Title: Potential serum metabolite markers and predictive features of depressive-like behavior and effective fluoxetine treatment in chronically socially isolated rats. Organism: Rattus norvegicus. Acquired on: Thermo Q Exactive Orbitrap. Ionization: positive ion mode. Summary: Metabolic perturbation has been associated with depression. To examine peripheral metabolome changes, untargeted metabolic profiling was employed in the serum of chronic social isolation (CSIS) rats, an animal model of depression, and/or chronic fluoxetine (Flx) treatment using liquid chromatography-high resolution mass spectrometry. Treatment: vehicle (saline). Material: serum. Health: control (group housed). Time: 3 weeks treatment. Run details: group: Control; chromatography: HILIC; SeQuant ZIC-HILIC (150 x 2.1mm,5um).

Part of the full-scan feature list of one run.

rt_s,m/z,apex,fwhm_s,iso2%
1858,61.0398,7.4e5,21,-
1858,130.0860,4.1e5,42,-
1858,66.0339,8.0e4,95,-
1858,70.0651,5.2e4,123,-
1865,84.0572,4.2e5,21,-
1880,83.0515,5.4e4,21,-
1880,106.0523,3.5e4,21,-
1887,370.3670,1.9e5,18,-
1887,368.3516,8.9e4,18,-
1890,104.1068,1.5e6,14,-
1890,61.0398,6.7e5,32,-
1890,108.0680,3.7e5,60,-
1890,82.0480,2.7e5,53,-
1890,366.3358,2.3e5,18,-
1890,72.0807,1.3e5,25,-
1890,118.1224,9.4e4,18,-
1890,391.3394,4.1e4,18,-
1890,83.0804,4.0e4,63,-
1890,94.0651,3.0e4,18,-
1890,83.0725,2.8e4,28,-
1894,84.0572,3.4e5,14,-
1897,83.0660,3.5e4,25,-
1901,118.0860,7.0e5,18,-
1901,83.0687,6.9e4,14,-
1904,83.0509,4.4e4,18,-
1908,105.0422,3.0e5,21,-
1911,108.0680,3.4e5,39,-
1911,82.0526,3.0e4,28,-
1915,83.0700,2.8e4,21,-
1926,118.0861,6.3e5,18,-
1926,123.0804,2.8e4,71,-
1929,104.1068,9.4e5,25,-
1929,76.0393,3.3e4,67,-
1936,81.0474,3.7e4,14,-
1940,130.0862,3.5e5,18,-
1947,108.0679,3.3e5,11,-
1947,83.0515,6.7e4,25,-
1950,118.0860,6.9e5,25,-
1950,96.0572,2.2e4,64,-
1954,84.0572,4.1e5,71,-
1954,67.0417,1.4e5,42,-
1957,83.0684,4.7e4,25,-
1957,391.3391,3.0e4,21,-
1957,146.1173,1.9e4,25,-
1961,74.0963,4.3e5,85,-
1961,72.0807,1.5e5,67,-
1961,83.0656,6.8e4,21,-
1961,124.0884,2.7e4,18,-
1961,228.2316,1.7e4,21,-
